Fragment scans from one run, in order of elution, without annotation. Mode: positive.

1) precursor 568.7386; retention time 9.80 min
# m/e	norm. int.
173.1535	1000
563.3768	763
429.2800	714
505.3321	523
115.1145	510
255.1576	416
369.2639	416
231.1931	396
564.3849	351
487.3197	338
485.3439	322
159.1387	318
117.0918	315
445.3098	299
447.2960	295
311.2171	279
372.2477	279
448.2981	276
371.2378	260

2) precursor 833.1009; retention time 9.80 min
# m/e	norm. int.
173.1539	1000
231.1957	298
115.1132	276
117.0903	209
174.1565	196
429.2828	165
371.2396	143
233.1743	139
115.0749	119
427.3039	108
175.1344	105
387.2713	102
487.3230	102
369.2614	96
347.2771	86
543.3892	84
176.1350	76
385.2556	74
503.3509	73
159.1396	69
255.1532	68
101.0964	63
445.3120	59
446.3185	59
289.2337	59
791.5522	56
733.5012	54
777.5439	54
485.3433	53
118.0943	52
659.4651	52
249.2077	51
735.5155	50
561.3953	48
307.2457	47
675.4703	47

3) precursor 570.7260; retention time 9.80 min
# m/e	norm. int.
570.7266	1000
173.1535	178
563.3758	77
369.2638	76
429.2808	70
371.2341	64
505.3354	55
564.3749	51
115.1135	46
289.2375	45
569.0680	40
561.3956	40
311.2185	39

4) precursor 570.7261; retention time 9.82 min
# m/e	norm. int.
570.7259	1000
173.1532	128
369.2599	58
371.2418	52
115.1118	47
487.3229	35
505.3301	33
117.0917	31
231.1930	30
311.2230	30
543.3809	30
564.3776	30

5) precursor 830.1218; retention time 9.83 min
# m/e	norm. int.
173.1539	1000
115.1126	364
231.1959	289
117.0912	280
233.1740	240
429.2815	144
174.1561	144
371.2399	140
175.1310	135
543.3858	124
369.2630	122
427.3042	97
545.3621	89
289.2374	86
387.2683	84
603.4040	74
601.4248	73
291.2172	69
503.3603	68
487.3257	68
347.2740	67
115.0772	66
311.2195	63
430.2836	59
255.1579	58
232.1999	55
313.2003	55
717.5209	53
677.4809	53
99.0795	52
214.1578	51
370.2696	51
445.3128	51
247.1900	51
290.2377	48
234.1821	46

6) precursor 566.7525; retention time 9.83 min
# m/e	norm. int.
173.1539	1000
563.3736	797
311.2199	552
371.2422	534
369.2619	524
174.1574	437
429.2822	381
115.1135	340
231.1970	340
447.2917	333
310.3097	312
427.2985	275
485.3419	266
487.3213	261
331.2079	231
445.3122	229
505.3359	217

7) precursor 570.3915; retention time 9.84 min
# m/e	norm. int.
570.3913	1000
173.1537	62
387.2707	43
371.2412	32
505.3336	32
563.3784	31
311.2194	29
429.2838	26
231.1942	23
115.1113	23
369.2654	22
445.3098	22
427.3055	21
174.1563	20
487.3223	20
564.3796	20

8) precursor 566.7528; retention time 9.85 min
# m/e	norm. int.
173.1536	1000
563.3792	377
369.2622	318
115.1127	309
231.1947	281
371.2401	267
429.2825	259
505.3342	214
427.2999	211
445.3086	174
282.2767	164
175.1337	146
430.2847	145

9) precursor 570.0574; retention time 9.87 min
# m/e	norm. int.
570.0571	1000
173.1530	49
429.2816	36
563.3751	31
371.2375	28
369.2599	25
117.0926	24
445.3098	24
387.2701	21
389.2510	21
115.1133	20
311.2212	18
487.3192	16

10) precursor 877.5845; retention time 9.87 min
# m/e	norm. int.
843.5894	1000
844.0919	961
844.5931	478
845.0938	175
845.5971	84

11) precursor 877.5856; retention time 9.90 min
# m/e	norm. int.
843.5948	1000
844.0942	981
844.5945	561
845.0970	283
874.1130	57
845.6008	52

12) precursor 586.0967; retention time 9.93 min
# m/e	norm. int.
368.9566	1000
195.9716	505
158.9663	495
582.8972	430
284.0733	409
563.3784	409
255.2374	387
151.0075	355
255.9124	355
496.3519	355
584.4166	355
198.9594	344
399.7791	344
570.0392	344
87.9720	333
553.3689	333
559.3704	333
184.8931	323
307.9810	323
485.3415	290
426.9185	280
582.3966	280

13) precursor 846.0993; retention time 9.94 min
# m/e	norm. int.
843.5935	1000
844.0955	881
844.5959	446

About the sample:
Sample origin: Homo sapiens
MS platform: maXis
This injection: material: axilla skin swab; clinical group: transplant recipients, chronic illness; method: reverse phase C18, ESI positive, maXis Impact HD; side: Right; time: clinic visit; extract: methanol 100%; treatment: immunosuppressant therapy after organ transplant
Title: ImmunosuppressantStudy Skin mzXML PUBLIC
